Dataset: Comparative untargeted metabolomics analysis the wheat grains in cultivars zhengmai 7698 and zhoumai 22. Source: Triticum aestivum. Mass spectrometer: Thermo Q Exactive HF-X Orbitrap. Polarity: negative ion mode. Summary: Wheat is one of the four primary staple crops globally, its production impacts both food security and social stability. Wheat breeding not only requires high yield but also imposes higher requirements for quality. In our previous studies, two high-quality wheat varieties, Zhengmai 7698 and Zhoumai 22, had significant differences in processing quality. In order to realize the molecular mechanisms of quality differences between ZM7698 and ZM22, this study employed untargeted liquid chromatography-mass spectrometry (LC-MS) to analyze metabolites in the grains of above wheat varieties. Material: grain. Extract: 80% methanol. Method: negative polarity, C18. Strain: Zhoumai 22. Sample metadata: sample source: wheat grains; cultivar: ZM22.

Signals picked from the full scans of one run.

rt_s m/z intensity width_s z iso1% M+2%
579 1220.2045 1.3e6 9 - - -
579 948.2557 6.7e6 8 1 33 12
579 754.5035 5.8e6 8 1 45 18
579 1016.2432 5.0e6 8 1 38 14
579 1084.2300 3.5e6 8 1 39 -
579 681.6235 2.8e6 6 1 27 -
579 109.5125 2.6e6 13 - - -
579 1152.2172 2.3e6 9 1 37 -
579 457.3327 2.1e6 4 1 32 -
579 626.5729 2.1e6 6 1 42 -
579 397.1352 1.8e6 19 - - -
579 109.5150 1.6e6 12 - - -
579 772.6261 1.5e6 8 1 33 -
579 109.6240 1.5e6 12 - - -
580 677.3754 3.0e6 13 1 39 -
580 417.3376 1.9e6 4 1 36 -
580 540.1018 1.5e6 3 - - -
581 375.2753 6.1e6 4 1 24 -
581 471.3118 3.0e6 5 1 31 -
581 975.5822 1.7e6 18 1 60 -
581 1039.5789 1.7e6 4 1 66 -
581 327.2905 1.3e6 5 - - -
582 639.2768 8.2e6 6 1 28 7
583 297.2434 4.8e6 7 1 24 -
583 447.2519 4.3e6 6 1 24 -
583 597.3049 3.8e6 7 1 24 -
583 707.2644 2.8e6 6 1 37 -
583 775.2518 2.1e6 6 1 36 -
583 843.2397 1.4e6 5 1 36 -
584 321.2046 5.9e6 10 1 20 -
584 389.1921 1.6e6 8 1 26 -
584 383.1753 1.3e6 7 - - -
584 457.1794 2.2e6 7 - - -
584 593.1547 1.9e6 7 - - -
584 661.1425 1.6e6 7 1 23 -
585 1121.5851 2.2e6 11 1 63 -
585 729.1298 1.3e6 8 - - -
586 525.1671 2.2e6 7 - - -
586 551.2009 6.5e6 5 1 25 -
586 619.1885 4.8e6 5 1 33 -
586 687.1774 3.2e6 5 1 26 -
586 823.1520 1.4e6 5 - - -
587 890.5408 1.5e6 4 - - -
587 437.1926 1.4e6 5 - - -
588 687.2355 9.0e6 5 1 29 -
588 755.2232 5.7e6 5 1 36 -
588 369.2047 5.6e6 6 1 31 -
588 152.9948 4.0e6 8 - - -
588 823.2105 3.7e6 5 1 31 -
588 891.1977 2.6e6 5 1 34 -
588 455.2811 2.2e6 5 1 25 -
588 755.1645 1.7e6 5 - - -
588 477.2239 4.2e6 6 1 22 -
588 370.2963 2.8e6 6 1 26 -
588 959.1849 1.5e6 4 1 33 -
589 395.2204 5.2e6 5 1 30 -
589 546.2817 2.2e6 6 - - -
589 770.3100 1.7e6 5 - - -
589 567.1931 1.4e6 5 - - -
589 545.2115 1.3e6 4 - - -
589 634.3342 5.0e6 7 1 38 -
589 702.3217 2.7e6 7 1 39 -
589 353.2485 2.3e6 6 1 32 -
590 446.3769 4.2e6 7 1 45 -
590 554.5162 3.8e6 8 1 40 -
590 600.5213 3.4e6 8 1 41 -
591 718.8559 2.9e6 12 - - -
591 786.8428 2.4e6 10 - - -
591 631.4943 2.1e6 4 1 58 -
591 299.2591 2.0e6 5 - - -
591 458.2998 1.9e6 13 - - -
591 646.8570 1.8e6 20 - - -
591 460.3035 1.7e6 5 1 38 -
591 386.2732 1.6e6 4 - - -
591 1423.8861 1.4e6 5 - - -
591 381.2318 9.3e6 5 1 21 -
591 365.2463 9.1e6 5 1 19 35
591 441.3010 7.9e6 4 1 31 -
591 337.3113 7.6e6 5 1 25 -
591 680.6202 6.4e6 17 1 46 -
591 816.6212 6.2e6 8 1 54 15
591 582.8810 6.0e6 20 - - -
591 381.3374 3.4e6 6 1 30 -
591 768.5540 3.1e6 8 - - -
591 256.2361 2.9e6 9 - - -
591 367.2637 2.4e6 6 1 26 -
591 578.8691 2.2e6 19 - - -
591 583.4942 2.0e6 4 1 46 -
591 590.9024 1.8e6 11 - - -
591 352.2856 1.8e6 7 - - -
591 817.5145 1.4e6 10 - - -
591 491.4106 1.3e6 8 - - -
592 311.2592 9.2e6 4 1 19 -
592 459.3120 7.8e6 4 1 22 -
592 445.4053 4.9e6 6 1 36 -
592 721.5033 4.8e6 5 1 41 -
592 697.4824 4.3e6 9 1 44 -
592 271.2279 3.6e6 8 1 17 -
592 465.3406 3.5e6 10 - - -
592 459.3479 2.5e6 6 - - -
